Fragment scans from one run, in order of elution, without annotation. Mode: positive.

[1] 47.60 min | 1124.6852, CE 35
peak 863.4595 / 3; peak 864.6550 / 2; peak 898.6519 / 2; peak 948.5890 / 1; peak 949.7417 / 1; peak 994.5591 / 9; peak 995.6561 / 6; peak 1037.6814 / 3; peak 1038.6332 / 4; peak 1061.6166 / 2;
peak 1062.6886 / 1; peak 1065.6931 / 100; peak 1066.6553 / 87; peak 1095.6343 / 5; peak 1096.7935 / 3; peak 1105.7081 / 23; peak 1106.7495 / 23

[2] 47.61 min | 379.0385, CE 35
peak 309.9990 / 32; peak 311.0036 / 100

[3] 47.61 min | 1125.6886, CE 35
peak 864.4595 / 2; peak 865.4797 / 1; peak 899.4053 / 1; peak 994.8938 / 2; peak 995.7181 / 7; peak 996.6550 / 4; peak 1038.6022 / 4; peak 1039.6903 / 2; peak 1062.6569 / 1; peak 1063.7888 / 1;
peak 1066.6147 / 100; peak 1067.6321 / 65; peak 1096.5736 / 4; peak 1097.6981 / 2; peak 1106.6595 / 23; peak 1107.6365 / 17

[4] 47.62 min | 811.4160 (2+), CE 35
peak 308.1169 / 3; peak 456.3365 / 2; peak 538.1513 / 2; peak 666.0168 / 12; peak 666.9841 / 3; peak 680.0439 / 43; peak 681.0901 / 7; peak 722.6818 / 13; peak 723.5694 / 3; peak 727.8227 / 5;
peak 728.6021 / 2; peak 736.5955 / 100; peak 737.4368 / 20; peak 780.2820 / 1; peak 787.8718 / 12; peak 788.5806 / 11; peak 793.2562 / 7; peak 794.1145 / 3; peak 801.7828 / 5; peak 994.4776 / 4;
peak 995.5414 / 2; peak 1065.4854 / 7; peak 1066.4663 / 5; peak 1164.5748 / 14; peak 1165.5682 / 10; peak 1166.5405 / 3; peak 1221.6331 / 6; peak 1222.4993 / 3

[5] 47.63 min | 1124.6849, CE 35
peak 863.5670 / 2; peak 864.4504 / 2; peak 881.5795 / 1; peak 898.6241 / 2; peak 994.5771 / 7; peak 995.6060 / 7; peak 1037.6039 / 4; peak 1038.6786 / 3; peak 1061.7213 / 1; peak 1062.7145 / 2;
peak 1065.6816 / 92; peak 1066.6611 / 100; peak 1095.6493 / 4; peak 1096.6926 / 3; peak 1105.7128 / 19; peak 1106.6829 / 27

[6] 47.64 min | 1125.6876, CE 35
peak 864.5959 / 2; peak 865.5292 / 1; peak 899.5905 / 1; peak 949.6151 / 1; peak 995.6509 / 6; peak 996.7520 / 4; peak 1038.7256 / 2; peak 1039.6887 / 2; peak 1062.7363 / 1; peak 1066.6492 / 100;
peak 1067.6455 / 52; peak 1096.6779 / 3; peak 1097.7000 / 2; peak 1106.6326 / 24; peak 1107.6569 / 13

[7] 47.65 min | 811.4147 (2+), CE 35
peak 308.1575 / 3; peak 666.2114 / 16; peak 671.1044 / 3; peak 680.0835 / 57; peak 680.9748 / 9; peak 722.6376 / 11; peak 723.3870 / 2; peak 727.8099 / 3; peak 728.6468 / 5; peak 736.6135 / 100;
peak 737.4710 / 21; peak 780.5170 / 2; peak 787.8128 / 7; peak 788.5272 / 13; peak 793.1755 / 6; peak 793.9883 / 4; peak 801.5045 / 2; peak 802.1710 / 2; peak 994.3104 / 3; peak 995.3394 / 2;
peak 1065.4529 / 7; peak 1066.4894 / 4; peak 1164.5845 / 15; peak 1165.5774 / 11; peak 1166.6893 / 3; peak 1221.6079 / 6; peak 1222.5608 / 4; peak 1223.5475 / 2

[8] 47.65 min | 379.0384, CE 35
peak 309.9715 / 32; peak 310.9452 / 100

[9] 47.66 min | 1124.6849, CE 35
peak 863.5454 / 1; peak 864.6669 / 2; peak 898.4646 / 1; peak 899.6270 / 1; peak 949.6383 / 1; peak 994.5737 / 4; peak 995.6152 / 6; peak 1037.5548 / 2; peak 1038.6339 / 3; peak 1062.7429 / 2;
peak 1065.6953 / 50; peak 1066.6655 / 100; peak 1067.6680 / 1; peak 1095.6013 / 2; peak 1096.7415 / 5; peak 1105.6827 / 8; peak 1106.7335 / 25

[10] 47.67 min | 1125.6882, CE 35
peak 864.4728 / 3; peak 865.5221 / 2; peak 882.6010 / 1; peak 899.7678 / 2; peak 968.7141 / 1; peak 995.6006 / 8; peak 996.6448 / 6; peak 1038.6628 / 3; peak 1039.6769 / 4; peak 1062.6868 / 2;
peak 1063.7490 / 2; peak 1065.9185 / 12; peak 1066.7677 / 100; peak 1067.6747 / 94; peak 1068.6755 / 1; peak 1096.6467 / 4; peak 1097.6667 / 5; peak 1106.0797 / 2; peak 1106.7004 / 21; peak 1107.6724 / 29

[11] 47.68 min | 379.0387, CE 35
peak 309.9560 / 29; peak 310.9668 / 100

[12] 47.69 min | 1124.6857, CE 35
peak 863.4530 / 3; peak 864.6262 / 1; peak 898.5693 / 1; peak 899.5889 / 2; peak 949.5831 / 1; peak 994.5839 / 7; peak 995.7238 / 7; peak 1037.7156 / 3; peak 1038.7617 / 3; peak 1061.6882 / 1;
peak 1062.7946 / 1; peak 1065.6611 / 98; peak 1066.6440 / 100; peak 1067.5437 / 1; peak 1095.6201 / 3; peak 1096.6530 / 4; peak 1105.6589 / 20; peak 1106.6351 / 25

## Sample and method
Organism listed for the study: Brassica oleracea var. capitata
Mass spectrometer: LTQ-FT (Thermo Fisher Scientific)
This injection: organism: Brassica oleracea var. capitata; tissue: leaf; cultivar: Kanroku
Dataset: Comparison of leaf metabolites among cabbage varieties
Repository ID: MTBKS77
